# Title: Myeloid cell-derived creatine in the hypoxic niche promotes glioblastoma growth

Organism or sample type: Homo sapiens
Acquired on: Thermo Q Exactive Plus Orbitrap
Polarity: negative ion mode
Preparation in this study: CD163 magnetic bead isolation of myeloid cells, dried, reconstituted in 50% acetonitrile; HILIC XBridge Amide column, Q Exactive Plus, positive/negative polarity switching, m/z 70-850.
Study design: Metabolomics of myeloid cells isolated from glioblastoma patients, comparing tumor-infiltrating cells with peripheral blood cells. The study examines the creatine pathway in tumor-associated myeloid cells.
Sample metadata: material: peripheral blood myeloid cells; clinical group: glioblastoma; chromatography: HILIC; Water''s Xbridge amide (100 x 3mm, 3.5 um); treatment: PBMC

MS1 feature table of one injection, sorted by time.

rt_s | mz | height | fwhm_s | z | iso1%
4 | 223.0200 | 2.7e5 | 8 | - | -
4 | 60.0175 | 1.0e5 | 8 | - | -
8 | 118.8976 | 7.0e4 | 9 | - | -
14 | 61.0307 | 1.3e4 | 25 | - | -
16 | 131.9570 | 2.6e4 | 61 | - | -
16 | 155.0084 | 2.6e4 | 33 | - | -
16 | 196.9844 | 1.9e4 | 25 | - | -
18 | 96.9696 | 2.6e5 | 164 | - | -
19 | 98.9667 | 1.1e5 | 109 | - | -
19 | 159.0663 | 1.9e4 | 23 | - | -
19 | 123.9020 | 1.5e4 | 11 | - | -
23 | 119.0304 | 2.2e5 | 21 | - | -
23 | 173.0820 | 1.9e4 | 15 | - | -
23 | 103.0035 | 1.9e4 | 29 | - | -
23 | 182.9887 | 1.8e4 | 41 | - | -
23 | 277.0074 | 1.6e4 | 13 | - | -
25 | 119.0444 | 2.7e4 | 27 | - | -
25 | 217.0114 | 2.1e4 | 35 | - | -
27 | 119.9856 | 2.5e4 | 25 | - | -
27 | 174.0077 | 1.3e4 | 10 | - | -
29 | 305.0234 | 3.1e4 | 29 | - | -
29 | 328.9009 | 2.8e4 | 59 | - | -
29 | 116.0739 | 1.9e4 | 35 | - | -
29 | 141.0622 | 1.8e4 | 19 | - | -
33 | 374.2456 | 2.0e4 | 10 | - | -
35 | 118.8994 | 3.3e4 | 12 | - | -
35 | 145.0619 | 1.3e4 | 17 | - | -
37 | 119.0305 | 2.3e5 | 23 | - | -
37 | 220.9960 | 1.8e4 | 23 | - | -
39 | 165.0228 | 2.3e4 | 34 | - | -
39 | 214.9496 | 2.1e4 | 63 | - | -
41 | 122.0247 | 4.9e4 | 35 | - | -
41 | 364.8901 | 2.2e4 | 29 | - | -
41 | 136.9416 | 1.7e4 | 21 | - | -
43 | 157.0506 | 3.0e4 | 19 | - | -
43 | 391.9783 | 2.6e4 | 21 | - | -
43 | 328.9594 | 2.5e4 | 23 | - | -
43 | 162.9400 | 1.9e4 | 12 | - | -
46 | 156.9977 | 1.2e5 | 15 | - | -
46 | 156.9854 | 3.7e4 | 27 | - | -
46 | 118.0411 | 2.1e4 | 31 | - | -
48 | 120.0203 | 1.9e4 | 32 | - | -
50 | 119.0708 | 9.2e4 | 19 | - | -
50 | 198.9757 | 2.2e4 | 46 | - | -
50 | 61.0307 | 1.4e4 | 17 | - | -
52 | 82.9545 | 7.2e4 | 13 | - | -
52 | 174.9642 | 1.7e4 | 10 | - | -
52 | 155.0828 | 1.5e4 | 15 | - | -
56 | 70.9461 | 2.0e4 | 53 | - | -
57 | 119.0307 | 2.3e5 | 57 | - | -
57 | 129.0922 | 2.0e4 | 46 | - | -
57 | 134.0360 | 1.6e4 | 9 | - | -
57 | 122.0426 | 1.5e4 | 21 | - | -
59 | 119.0002 | 1.1e5 | 40 | - | -
59 | 287.9116 | 2.2e4 | 67 | - | -
59 | 335.0517 | 1.9e4 | 23 | - | -
62 | 141.0113 | 3.2e4 | 59 | - | -
62 | 135.0200 | 1.9e4 | 13 | - | -
62 | 220.9960 | 1.9e4 | 34 | - | -
62 | 320.9973 | 1.8e4 | 29 | - | -
62 | 94.0298 | 1.7e4 | 31 | - | -
64 | 119.0313 | 1.9e5 | 17 | - | -
64 | 137.9180 | 2.0e4 | 17 | - | -
64 | 127.0401 | 1.6e4 | 17 | - | -
65 | 156.9977 | 1.3e5 | 31 | - | -
65 | 182.8345 | 3.0e4 | 38 | - | -
67 | 147.0665 | 3.5e4 | 25 | - | -
67 | 159.0664 | 1.8e4 | 19 | - | -
67 | 174.8288 | 1.7e4 | 9 | - | -
67 | 159.1026 | 1.6e4 | 34 | - | -
69 | 119.0694 | 1.0e5 | 9 | - | -
69 | 119.0497 | 5.1e4 | 77 | - | -
69 | 117.0558 | 3.9e4 | 61 | - | -
69 | 253.2173 | 2.3e4 | 19 | - | -
69 | 269.2123 | 2.1e4 | 57 | - | -
69 | 151.0513 | 2.0e4 | 26 | - | -
69 | 138.0562 | 1.9e4 | 44 | - | -
69 | 171.0664 | 1.8e4 | 32 | - | -
71 | 118.9897 | 3.3e4 | 37 | - | -
71 | 72.9932 | 3.0e4 | 40 | - | -
71 | 157.0617 | 2.5e4 | 29 | - | -
71 | 136.0404 | 2.0e4 | 47 | - | -
73 | 391.9782 | 2.4e4 | 13 | - | -
73 | 118.0412 | 1.9e4 | 21 | - | -
75 | 111.0200 | 2.6e5 | 101 | - | -
75 | 119.9856 | 2.0e4 | 47 | - | -
77 | 105.0458 | 1.5e4 | 15 | - | -
79 | 119.0000 | 9.8e4 | 25 | - | -
79 | 146.0823 | 2.0e4 | 25 | - | -
80 | 119.1720 | 9.4e4 | 21 | - | -
80 | 112.9993 | 5.8e4 | 88 | - | -
80 | 113.0267 | 2.1e4 | 55 | - | -
82 | 119.0810 | 4.2e4 | 57 | - | -
82 | 103.0036 | 2.4e4 | 15 | - | -
82 | 96.9220 | 2.2e4 | 11 | - | -
82 | 331.1279 | 1.7e4 | 17 | - | -
84 | 100.0402 | 2.2e4 | 19 | - | -
84 | 60.0295 | 2.0e4 | 41 | - | -
84 | 120.0165 | 1.7e4 | 42 | - | -
86 | 398.0320 | 2.1e4 | 28 | - | -
